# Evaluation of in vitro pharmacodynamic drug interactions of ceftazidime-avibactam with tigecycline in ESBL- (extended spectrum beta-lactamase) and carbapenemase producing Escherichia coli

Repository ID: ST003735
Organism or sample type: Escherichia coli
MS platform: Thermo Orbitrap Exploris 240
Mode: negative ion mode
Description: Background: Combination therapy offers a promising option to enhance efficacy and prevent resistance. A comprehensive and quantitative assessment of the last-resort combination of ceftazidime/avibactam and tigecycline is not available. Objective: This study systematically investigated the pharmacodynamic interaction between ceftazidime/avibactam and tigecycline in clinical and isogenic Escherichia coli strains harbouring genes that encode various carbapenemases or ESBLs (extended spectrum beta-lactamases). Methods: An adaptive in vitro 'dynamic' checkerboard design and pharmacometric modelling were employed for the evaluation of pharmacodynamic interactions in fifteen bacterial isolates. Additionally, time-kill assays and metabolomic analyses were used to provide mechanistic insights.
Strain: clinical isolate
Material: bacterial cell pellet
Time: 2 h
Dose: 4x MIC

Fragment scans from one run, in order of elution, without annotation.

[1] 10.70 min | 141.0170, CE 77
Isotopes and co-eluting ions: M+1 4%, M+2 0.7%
59.0139; 100

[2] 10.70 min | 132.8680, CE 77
132.8680; 100
124.5314; 3
46.4577; 3
44.8562; 3
59.7976; 3
51.3242; 3
46.4547; 2

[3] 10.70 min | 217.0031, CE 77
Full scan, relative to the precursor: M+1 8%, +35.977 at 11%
59.0138; 100
174.9930; 29
217.0029; 7
122.9432; 7

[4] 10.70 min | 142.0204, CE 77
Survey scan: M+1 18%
60.0172; 100
59.0140; 92
142.0205; 9
52.0646; 9
63.0745; 9

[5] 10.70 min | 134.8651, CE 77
134.8656; 100
99.9262; 10
89.1153; 3
55.9946; 2

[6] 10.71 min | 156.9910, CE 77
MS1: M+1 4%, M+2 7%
59.0139; 100
152.3808; 5
56.8570; 5
92.2777; 5
43.1616; 4
101.5270; 4
52.5918; 4
55.3124; 4

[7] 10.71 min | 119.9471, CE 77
61.9884; 100
87.7789; 11
46.7047; 10

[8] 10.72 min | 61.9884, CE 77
61.9884; 100
45.9935; 7

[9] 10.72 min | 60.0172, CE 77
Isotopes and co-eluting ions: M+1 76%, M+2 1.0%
60.0173; 100
59.0139; 1

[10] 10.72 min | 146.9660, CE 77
61.9884; 100
45.9934; 4

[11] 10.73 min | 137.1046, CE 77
137.1048; 100
99.9259; 13
94.9806; 11
109.0605; 10
76.9700; 10

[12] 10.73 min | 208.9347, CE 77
162.6989; 100
86.9489; 99
161.7393; 95

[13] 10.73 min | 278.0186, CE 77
173.0046; 100
170.9897; 70
113.8432; 61
62.5144; 56
101.5591; 53

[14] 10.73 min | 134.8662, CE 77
134.8655; 100
99.9261; 11
88.0405; 3

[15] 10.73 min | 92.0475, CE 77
92.0475; 100
65.0147; 35
56.0428; 21

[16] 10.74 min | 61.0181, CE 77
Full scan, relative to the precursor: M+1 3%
61.0181; 100

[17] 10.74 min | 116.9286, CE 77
116.9287; 100
99.9260; 35
115.1202; 3
59.0138; 2

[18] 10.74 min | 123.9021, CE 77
123.9022; 100
94.0303; 5
42.4950; 5
66.5349; 4
45.9976; 4
90.7633; 4
40.1925; 4

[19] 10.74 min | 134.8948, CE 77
134.8947; 100
99.9260; 17
102.8724; 3

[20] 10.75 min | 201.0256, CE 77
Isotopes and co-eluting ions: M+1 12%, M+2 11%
59.0139; 100
201.0257; 10
157.0356; 7
64.9532; 2

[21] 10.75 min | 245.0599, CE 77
160.0826; 100
61.9885; 81
98.0631; 28
143.0577; 26
121.0671; 25
61.0717; 25
55.9144; 23

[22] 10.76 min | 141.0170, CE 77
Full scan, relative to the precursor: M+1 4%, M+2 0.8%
59.0139; 100

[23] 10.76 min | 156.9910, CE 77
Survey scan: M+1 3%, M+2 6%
59.0139; 100
93.9389; 6
50.9611; 5

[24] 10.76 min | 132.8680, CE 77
132.8680; 100
64.8437; 3
60.0906; 3

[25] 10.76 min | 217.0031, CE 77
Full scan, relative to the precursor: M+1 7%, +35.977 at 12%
59.0139; 100
174.9927; 28
217.0041; 8
185.9206; 7

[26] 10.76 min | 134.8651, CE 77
134.8656; 100
99.9258; 13
95.3043; 3
61.6436; 3
65.3535; 3

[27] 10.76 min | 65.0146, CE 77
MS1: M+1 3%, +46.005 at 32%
65.0146; 100
60.7275; 6

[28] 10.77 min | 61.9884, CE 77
61.9884; 100
45.9935; 6

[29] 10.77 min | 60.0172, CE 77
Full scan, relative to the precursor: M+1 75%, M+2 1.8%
60.0173; 100

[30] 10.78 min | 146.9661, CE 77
61.9884; 100
45.9936; 3

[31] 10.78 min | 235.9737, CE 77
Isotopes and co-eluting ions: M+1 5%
59.0139; 100
154.3378; 17
75.1856; 17
101.6809; 16
58.9378; 16
76.5188; 16
61.8610; 15
67.5912; 15
64.0766; 15
104.7139; 15
207.6655; 14

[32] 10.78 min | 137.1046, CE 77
137.1047; 100
99.9259; 29
81.0908; 13
109.8484; 13

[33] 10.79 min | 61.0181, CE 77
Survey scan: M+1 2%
61.0182; 100

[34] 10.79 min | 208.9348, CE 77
76.2921; 100
48.8309; 81
57.5990; 74
93.3420; 74
50.4098; 74

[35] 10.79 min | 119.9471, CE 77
61.9885; 100
95.5936; 8

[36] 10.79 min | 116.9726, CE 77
99.9259; 100
52.0818; 6
56.0561; 6

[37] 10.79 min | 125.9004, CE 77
125.9002; 100
58.6594; 7
41.9953; 7
43.3251; 7

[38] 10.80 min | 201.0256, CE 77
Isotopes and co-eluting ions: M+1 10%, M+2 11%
59.0139; 100
201.0257; 10
157.0369; 8
140.8718; 2

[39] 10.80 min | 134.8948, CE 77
134.8947; 100
99.9260; 18
54.0813; 3
49.9019; 3
45.9074; 3

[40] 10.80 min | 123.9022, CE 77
123.9023; 100
42.3173; 4
44.4911; 4
42.8247; 4
92.0290; 4
46.2865; 4
73.5632; 4
115.7320; 4
44.8166; 4

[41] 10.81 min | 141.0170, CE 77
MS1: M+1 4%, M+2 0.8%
59.0139; 100

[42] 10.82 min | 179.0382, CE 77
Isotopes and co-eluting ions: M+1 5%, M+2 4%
94.6787; 100
44.8865; 95
141.6476; 90
56.9409; 88

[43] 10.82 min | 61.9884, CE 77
61.9885; 100
45.9935; 6

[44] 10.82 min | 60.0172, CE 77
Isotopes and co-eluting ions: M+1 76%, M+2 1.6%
60.0173; 100

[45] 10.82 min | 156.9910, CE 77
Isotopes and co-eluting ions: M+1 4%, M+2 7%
59.0139; 100

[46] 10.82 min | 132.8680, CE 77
132.8681; 100
58.3394; 3
58.4848; 3
49.5560; 2

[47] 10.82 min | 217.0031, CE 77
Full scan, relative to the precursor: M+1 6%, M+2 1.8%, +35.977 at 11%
59.0139; 100
174.9923; 34
217.0041; 9
79.8860; 7
84.0910; 7

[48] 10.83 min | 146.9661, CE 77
61.9884; 100
45.9935; 4

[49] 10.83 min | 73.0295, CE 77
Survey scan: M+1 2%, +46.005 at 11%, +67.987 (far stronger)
73.0296; 100
43.4214; 4

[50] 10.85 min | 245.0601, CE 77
160.0828; 100
61.9884; 66
129.1035; 63
115.0041; 34

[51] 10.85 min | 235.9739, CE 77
59.0139; 100
54.1489; 19
163.4972; 18
112.6580; 17
80.8687; 16
129.5269; 16

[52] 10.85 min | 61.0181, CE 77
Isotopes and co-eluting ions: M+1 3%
61.0181; 100

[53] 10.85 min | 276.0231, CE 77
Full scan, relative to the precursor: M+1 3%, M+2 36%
168.9928; 100
171.0096; 95
185.0256; 53
229.0144; 46
231.0307; 38
196.9996; 34
187.0040; 30
111.9487; 28
227.0004; 28
165.1732; 21
138.0079; 21
212.7732; 21
160.1958; 20

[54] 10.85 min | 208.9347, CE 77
135.8888; 100
124.8548; 93
94.0098; 90
70.7684; 87
48.3209; 85
50.6080; 83

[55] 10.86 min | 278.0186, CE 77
173.0039; 100
51.2009; 56
216.1218; 55
53.3717; 51
55.8665; 49
127.1814; 48

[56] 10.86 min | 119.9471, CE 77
61.9884; 100
77.9701; 11
69.6317; 11
45.2018; 10
45.2776; 10

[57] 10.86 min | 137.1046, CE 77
137.1046; 100
99.9264; 18
94.9809; 16
132.1442; 13
76.9705; 13
57.0318; 12
40.0193; 10

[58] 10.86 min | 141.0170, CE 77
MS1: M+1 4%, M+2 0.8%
59.0139; 100

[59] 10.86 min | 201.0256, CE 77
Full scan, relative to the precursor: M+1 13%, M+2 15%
59.0139; 100
157.0364; 9
201.0270; 5
110.0395; 3
51.9405; 2

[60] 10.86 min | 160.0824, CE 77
160.0826; 100
98.0627; 69
143.0559; 45
115.0891; 15
84.0514; 12
70.0405; 10
116.0997; 8
45.9108; 7

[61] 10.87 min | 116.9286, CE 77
116.9287; 100
99.9259; 35
73.0297; 2
58.7763; 2
75.6140; 2
105.6202; 2
45.8758; 2

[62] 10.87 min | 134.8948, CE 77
134.8947; 100
99.9261; 14
108.9169; 3
124.9421; 2

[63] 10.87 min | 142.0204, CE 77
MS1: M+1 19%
60.0173; 100
59.0139; 98
42.4440; 11
47.9963; 11
105.6827; 10

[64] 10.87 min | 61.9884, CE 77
61.9884; 100
45.9935; 7

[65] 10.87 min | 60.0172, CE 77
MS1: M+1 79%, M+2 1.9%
60.0173; 100

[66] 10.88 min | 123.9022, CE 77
123.9023; 100
42.8865; 5
75.8128; 5
48.7706; 5
93.0337; 5
84.3900; 4
84.6850; 4

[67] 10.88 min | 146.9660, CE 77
61.9884; 100
45.9935; 3

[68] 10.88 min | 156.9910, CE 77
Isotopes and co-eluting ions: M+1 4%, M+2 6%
59.0139; 100
66.9495; 6

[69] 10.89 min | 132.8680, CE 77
132.8681; 100
69.3348; 4
46.8925; 4
40.0183; 4
54.2682; 3
41.6734; 3

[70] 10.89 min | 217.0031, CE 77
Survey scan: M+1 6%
59.0139; 100
174.9933; 22
217.0042; 8
121.9010; 6
122.1084; 6

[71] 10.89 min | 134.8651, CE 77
134.8658; 100
99.9261; 19
87.6941; 4
43.7582; 3
60.4139; 3
41.5545; 3
45.8840; 3

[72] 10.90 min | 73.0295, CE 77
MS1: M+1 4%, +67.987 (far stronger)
73.0296; 100
66.0214; 5

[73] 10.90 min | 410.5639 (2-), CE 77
134.0479; 100
429.5042; 55
298.6793; 55
273.8062; 52
117.1450; 52
490.7101; 50
288.0817; 47

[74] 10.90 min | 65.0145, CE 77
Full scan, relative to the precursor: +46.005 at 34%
65.0147; 100

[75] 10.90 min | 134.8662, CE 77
134.8658; 100
99.9258; 19
48.9112; 3

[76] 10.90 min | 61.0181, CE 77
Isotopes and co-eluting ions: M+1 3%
61.0181; 100

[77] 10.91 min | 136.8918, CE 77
136.8919; 100
99.9257; 9
82.9033; 6

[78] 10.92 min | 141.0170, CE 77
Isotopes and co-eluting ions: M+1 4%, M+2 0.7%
59.0139; 100

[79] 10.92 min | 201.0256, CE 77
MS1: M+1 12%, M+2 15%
59.0139; 100
157.0362; 5
201.0260; 5
123.9918; 3

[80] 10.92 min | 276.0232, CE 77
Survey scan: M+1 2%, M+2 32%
168.9934; 100
171.0089; 90
229.0162; 53
226.9998; 40
185.0252; 39
98.0628; 30
112.9573; 24
96.9965; 20

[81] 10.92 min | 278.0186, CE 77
173.0047; 100
170.9891; 89
198.9960; 47
94.9083; 45
187.0203; 44
210.8338; 40
140.9624; 36

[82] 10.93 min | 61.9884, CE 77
61.9885; 100
45.9935; 7

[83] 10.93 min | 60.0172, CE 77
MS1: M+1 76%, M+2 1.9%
60.0173; 100

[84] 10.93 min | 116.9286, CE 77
116.9287; 100
99.9260; 39
43.3013; 2
90.7558; 2
75.2214; 2
60.6466; 2
77.3309; 2

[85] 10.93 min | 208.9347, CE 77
107.0264; 100
183.9986; 100
103.9417; 93
171.7953; 92
47.0612; 86
60.9161; 85
122.1428; 85
149.8879; 84
62.9831; 82
70.0941; 82
170.0871; 81
134.9801; 80
192.0181; 80
103.8575; 79

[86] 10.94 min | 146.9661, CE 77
61.9885; 100
45.9935; 3

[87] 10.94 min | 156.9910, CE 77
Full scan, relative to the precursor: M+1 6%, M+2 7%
59.0139; 100
138.9339; 6

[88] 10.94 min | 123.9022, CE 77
123.9023; 100
94.0300; 8
70.1317; 6
47.5645; 6
115.7231; 6
62.0370; 5

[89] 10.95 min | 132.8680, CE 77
132.8680; 100
71.0145; 3
40.0461; 2

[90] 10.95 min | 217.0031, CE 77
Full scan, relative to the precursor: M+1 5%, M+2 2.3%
59.0139; 100
174.9926; 28
217.0018; 10
78.4974; 8
50.5906; 8
105.4287; 8
54.8238; 7
97.5864; 7
60.8783; 7
95.6228; 7
62.7791; 6

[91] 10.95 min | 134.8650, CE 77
134.8658; 100
99.9260; 20
85.9945; 3
77.0126; 3
